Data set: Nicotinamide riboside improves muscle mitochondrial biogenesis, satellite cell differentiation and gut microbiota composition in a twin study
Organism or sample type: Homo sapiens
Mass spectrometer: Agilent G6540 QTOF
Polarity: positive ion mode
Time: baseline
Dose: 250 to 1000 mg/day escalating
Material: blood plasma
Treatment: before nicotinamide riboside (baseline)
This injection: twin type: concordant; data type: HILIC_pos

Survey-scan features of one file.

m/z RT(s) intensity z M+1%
378.325 6 8.6e2 - -
115.086 6 7.1e2 - -
223.989 6 6.9e2 - -
127.086 7 5.5e2 - -
252.204 7 5.0e2 - -
546.400 7 4.2e2 - -
185.164 7 4.0e2 - -
542.429 7 4.0e2 - -
334.307 9 7.8e2 - -
484.404 9 4.1e2 - -
141.958 9 3.9e2 - -
440.382 9 7.0e2 - -
224.128 9 5.4e2 - -
238.190 9 4.7e2 - -
111.055 10 5.4e2 - -
407.335 10 4.8e2 - -
141.101 10 4.4e2 - -
305.266 10 4.2e2 - -
659.514 10 5.6e2 - -
138.101 10 4.5e2 - -
225.122 10 4.4e2 - -
472.370 10 4.3e2 - -
169.087 10 4.2e2 - -
208.135 11 4.6e2 - -
89.060 11 4.6e2 - -
349.296 11 4.2e2 - -
406.202 12 4.6e2 - -
223.216 12 6.4e2 - -
167.153 12 4.4e2 - -
171.150 13 6.6e2 - -
312.156 13 6.5e2 - -
256.263 13 6.4e2 - -
354.339 13 4.6e2 - -
121.088 13 4.2e2 - -
398.372 13 4.0e2 - -
408.327 13 3.8e2 - -
149.023 13 3.9e2 - -
240.198 13 3.9e2 - -
157.133 14 6.6e2 - -
199.181 14 5.2e2 - -
498.399 14 4.8e2 - -
396.353 14 4.4e2 - -
227.209 14 3.9e2 - -
213.197 15 7.6e2 - -
252.206 15 4.9e2 - -
432.282 15 4.1e2 - -
294.252 15 4.0e2 - -
255.206 15 3.8e2 - -
213.146 15 8.2e2 - -
228.230 15 5.3e2 - -
142.096 15 4.7e2 - -
484.387 15 4.6e2 - -
245.193 15 4.5e2 - -
702.536 16 7.5e2 - -
256.174 16 4.7e2 - -
675.670 16 4.5e2 - -
156.112 16 6.7e2 - -
410.346 16 5.9e2 - -
234.097 16 5.2e2 - -
421.351 16 4.0e2 - -
252.120 16 4.0e2 - -
310.131 16 3.9e2 - -
243.207 17 9.5e2 - -
440.376 17 4.9e2 - -
140.126 17 4.5e2 - -
184.144 17 4.0e2 - -
203.065 18 1.4e3 - -
59.060 18 5.1e2 - -
290.286 18 4.9e2 - -
153.100 18 4.4e2 - -
122.054 18 9.8e2 - -
300.227 18 4.0e2 - -
365.343 19 5.9e2 - -
141.102 19 5.5e2 - -
230.177 19 4.4e2 - -
340.258 19 4.3e2 - -
227.173 20 1.6e3 - -
309.298 20 6.4e2 - -
185.165 20 5.9e2 - -
183.102 20 3.7e2 - -
213.143 20 7.0e2 - -
313.330 20 5.6e2 - -
211.144 20 4.8e2 - -
547.398 20 4.0e2 - -
110.060 20 3.8e2 - -
266.222 21 9.0e2 - -
214.183 21 6.5e2 - -
167.152 21 4.1e2 - -
202.179 21 3.8e2 - -
239.150 21 1.0e3 - -
172.956 21 7.4e2 - -
272.231 21 6.5e2 - -
142.122 21 5.4e2 - -
240.198 21 5.3e2 - -
344.229 21 5.1e2 - -
440.384 21 4.5e2 - -
346.131 21 4.4e2 - -
174.127 22 4.9e2 - -
372.346 22 4.6e2 - -
396.331 22 4.3e2 - -
256.265 22 4.3e2 - -
429.338 22 3.9e2 - -
349.295 22 3.8e2 - -
334.304 23 5.4e2 - -
167.116 23 5.4e2 - -
209.162 23 5.3e2 - -
378.325 23 9.7e2 - -
710.208 23 7.0e2 - -
234.222 23 6.2e2 - -
392.286 23 4.0e2 - -
472.375 24 4.1e2 - -
351.329 24 9.2e2 - -
529.425 26 1.9e3 - -
615.489 26 8.7e2 - -
520.408 26 2.1e3 - -
312.326 27 1.8e3 - -
368.316 27 1.8e3 - -
632.339 27 1.7e3 - -
660.369 27 1.6e3 - -
256.227 27 1.5e3 - -
620.342 27 2.0e3 - -
301.217 27 1.5e3 - -
214.181 27 1.2e3 - -
541.452 28 2.0e3 - -
460.263 28 1.9e3 - -
293.211 28 1.9e3 - -
600.318 28 1.9e3 - -
467.371 28 1.6e3 - -
611.494 28 1.6e3 - -
163.075 28 1.6e3 - -
253.216 28 1.5e3 - -
628.502 28 1.4e3 - -
391.349 28 1.1e3 - -
311.223 29 2.1e3 - -
378.212 30 2.1e3 - -
226.160 30 1.8e3 - -
808.399 30 9.9e2 - -
212.142 31 1.6e3 - -
810.411 31 1.5e3 - -
391.284 31 1.4e3 - -
924.449 31 1.1e3 - -
938.460 31 1.1e3 - -
433.330 31 2.1e3 - -
882.435 31 2.0e3 1 68
838.409 31 1.9e3 - -
940.475 31 1.8e3 - -
397.311 31 1.7e3 - -
494.261 31 1.6e3 - -
766.388 31 1.6e3 - -
754.383 31 1.5e3 - -
1070.537 31 1.5e3 - -
678.332 31 1.2e3 - -
383.330 31 9.7e2 - -
982.488 31 7.4e2 - -
301.118 32 1.9e3 - -
561.287 32 1.9e3 - -
710.360 32 1.7e3 - -
768.399 32 1.6e3 - -
840.422 32 1.5e3 1 82
1056.523 32 1.4e3 - -
1142.560 32 1.2e3 - -
284.330 32 1.1e3 - -
733.367 32 1.0e3 - -
696.347 32 7.9e2 - -
181.135 32 7.6e2 - -
559.275 32 2.1e3 - -
898.461 32 1.9e3 1 68
970.484 32 1.9e3 1 51
594.312 32 1.9e3 - -
530.282 32 1.8e3 - -
475.219 32 1.7e3 - -
489.234 32 1.6e3 - -
896.447 32 1.6e3 1 46
537.535 32 1.6e3 - -
148.112 32 1.5e3 - -
691.353 32 1.5e3 - -
968.473 32 1.5e3 1 57
1012.498 32 1.3e3 - -
825.412 32 1.3e3 - -
1200.595 32 1.2e3 - -
824.405 32 1.0e3 - -
818.413 32 9.6e2 1 82
664.319 32 9.1e2 - -
863.428 32 8.1e2 - -
852.424 32 7.4e2 - -
1042.514 32 6.8e2 - -
1099.540 32 6.7e2 - -
1014.507 33 1.9e3 1 50
926.459 33 1.9e3 1 60
1028.524 33 1.8e3 1 66
212.145 33 1.6e3 - -
257.222 33 1.3e3 - -
1026.509 33 1.3e3 1 72
571.460 33 1.2e3 - -
890.448 33 1.1e3 - -
724.373 33 1.0e3 - -
784.394 33 9.8e2 - -
954.468 33 9.7e2 1 80
1330.663 33 9.7e2 - -
128.108 33 9.3e2 - -
804.409 33 9.1e2 - -
868.423 33 8.4e2 - -
912.457 33 7.5e2 - -
861.423 33 7.2e2 - -
1272.623 33 6.7e2 1 76
1158.589 34 2.1e3 1 65
1144.570 34 1.8e3 - -
856.450 34 1.7e3 - -
1100.546 34 1.5e3 1 50
821.416 34 1.4e3 - -
239.080 34 1.3e3 - -
1156.575 34 1.2e3 - -
854.430 34 1.0e3 - -
1057.527 34 9.1e2 - -
949.474 34 8.3e2 - -
378.322 34 8.1e2 - -
862.431 34 7.3e2 - -
1186.583 34 1.2e3 1 51
1288.650 34 1.2e3 1 57
1230.610 34 9.6e2 - -
870.436 34 9.3e2 - -
356.192 34 9.2e2 - -
444.242 34 6.3e2 - -
1086.544 34 6.2e2 - -
601.471 34 6.2e2 - -
1041.517 34 5.9e2 - -
162.128 35 1.4e3 - -
842.412 35 1.3e3 - -
143.118 35 1.2e3 - -
1274.634 35 9.2e2 - -
770.383 35 6.8e2 - -
1088.548 35 6.7e2 - -
914.461 35 6.6e2 - -
242.219 35 6.6e2 - -
672.525 35 5.8e2 - -
311.178 35 2.0e3 - -
1116.573 35 1.2e3 - -
129.103 35 9.7e2 - -
1058.532 35 8.6e2 - -
1418.718 35 8.3e2 1 85
1013.500 35 8.0e2 - -
1020.512 35 7.6e2 - -
1114.560 35 7.1e2 - -
1084.529 35 7.1e2 - -
159.157 35 6.9e2 - -
900.452 35 6.3e2 - -
309.297 35 6.3e2 - -
679.510 35 6.1e2 - -
919.455 35 5.5e2 - -
372.277 35 5.3e2 - -
59.060 35 5.0e2 - -
349.140 36 1.4e3 - -
1102.541 36 1.2e3 - -
984.492 36 1.1e3 1 51
869.439 36 9.6e2 - -
451.426 36 9.3e2 - -
1143.563 36 8.2e2 - -
934.471 36 8.0e2 - -
928.469 36 7.6e2 - -
1232.603 36 5.9e2 - -
140.107 37 1.4e3 - -
158.119 37 1.1e3 - -
1032.522 37 1.0e3 - -
998.488 37 1.0e3 - -
316.321 37 9.3e2 - -
155.118 37 7.3e2 - -
992.497 37 6.8e2 2 88
906.459 37 5.3e2 - -
430.385 37 1.8e3 - -
226.179 37 1.6e3 - -
999.503 37 1.3e3 2 63
391.342 37 9.1e2 - -
289.292 37 8.4e2 - -
378.327 37 7.8e2 - -
826.406 37 6.8e2 - -
565.566 37 6.7e2 - -
157.133 37 6.1e2 - -
848.432 37 6.1e2 - -
538.535 37 5.7e2 - -
1057.023 37 4.7e2 - -
282.280 38 1.4e3 - -
200.164 38 1.2e3 - -
243.135 38 1.0e3 - -
182.155 38 8.5e2 - -
285.298 38 7.9e2 - -
647.235 38 7.1e2 - -
927.968 38 5.4e2 - -
237.232 38 5.2e2 - -
913.471 38 5.0e2 - -
319.285 38 4.9e2 - -
178.160 38 1.7e3 - -
156.103 38 1.5e3 - -
489.009 38 1.3e3 - -
126.092 38 8.2e2 - -
1122.555 38 6.6e2 - -
440.381 38 5.3e2 - -
203.065 39 1.0e3 - -
172.134 39 1.0e3 - -
1402.681 39 6.0e2 - -
183.111 39 5.5e2 - -
991.998 39 4.8e2 - -
802.552 40 1.8e3 - -
1086.536 40 7.5e2 - -
844.523 40 1.3e3 - -
828.611 42 1.5e3 - -
166.064 42 1.1e3 - -
690.541 42 1.6e3 - -
496.341 42 7.7e2 - -
714.544 42 6.1e2 - -
388.255 43 1.4e3 - -
123.056 43 1.3e3 - -
1560.144 43 1.2e3 - -
272.259 43 1.2e3 - -
133.085 43 6.0e2 - -
143.117 43 1.4e3 - -
196.170 43 1.2e3 - -
89.060 43 1.0e3 - -
688.524 43 5.8e2 - -
1585.144 43 5.0e2 - -
826.594 44 1.6e3 1 56
300.201 44 1.1e3 - -
571.461 44 1.1e3 - -
266.222 44 1.0e3 - -
182.153 44 5.4e2 - -
821.526 44 5.3e2 - -
172.133 45 2.0e3 - -
821.611 45 1.7e3 - -
1548.139 45 1.3e3 - -
148.111 45 9.2e2 - -
385.308 45 6.0e2 - -
390.262 45 3.8e2 - -
1522.093 45 2.0e3 1 128
527.434 45 1.4e3 - -
170.154 45 1.0e3 - -
1498.085 45 8.9e2 - -
354.264 45 7.9e2 - -
665.302 45 6.0e2 - -
829.548 45 4.9e2 - -
797.531 46 1.9e3 - -
300.290 46 1.0e3 - -
533.441 46 9.5e2 - -
739.513 46 8.3e2 - -
824.647 46 6.1e2 - -
817.602 46 5.8e2 - -
791.580 46 1.3e3 - -
584.262 46 6.1e2 - -
213.100 46 5.5e2 - -
856.584 46 5.0e2 - -
749.539 47 2.1e3 - -
164.074 47 1.7e3 - -
139.050 47 1.2e3 - -
441.790 47 1.1e3 - -
516.416 47 8.4e2 - -
557.446 47 7.6e2 - -
210.135 47 4.5e2 - -
198.187 47 4.0e2 - -
166.160 47 3.9e2 - -
820.524 48 1.1e3 - -
364.249 48 6.9e2 - -
601.469 48 6.1e2 - -
688.520 48 4.8e2 - -
214.180 48 4.5e2 - -
532.439 48 2.0e3 - -
448.343 48 2.0e3 - -
239.080 48 8.5e2 - -
340.350 48 6.0e2 - -
309.297 48 5.2e2 - -
212.145 49 1.4e3 - -
207.158 49 5.8e2 - -
186.186 49 4.3e2 - -
960.466 49 3.8e2 - -
288.290 49 1.8e3 - -
257.175 49 1.6e3 - -
425.360 49 8.8e2 - -
248.221 49 8.3e2 - -
372.276 49 7.3e2 - -
157.138 49 6.3e2 - -
167.155 49 5.8e2 - -
127.086 49 5.3e2 - -
58.065 49 5.0e2 - -
716.349 49 4.6e2 - -
155.118 49 4.6e2 - -
406.202 49 4.2e2 - -
178.160 49 4.1e2 - -
682.363 50 1.7e3 1 41
312.326 50 1.1e3 - -
633.254 50 9.2e2 - -
180.138 50 9.1e2 - -
497.425 50 8.2e2 - -
470.386 50 7.0e2 - -
181.171 50 4.4e2 - -
490.352 51 2.1e3 1 29
128.071 51 1.1e3 - -
738.506 51 9.0e2 - -
230.175 51 6.1e2 - -
672.528 51 5.5e2 - -
90.935 51 5.2e2 - -
836.544 51 4.7e2 - -
364.305 51 4.1e2 - -
171.149 51 4.1e2 - -
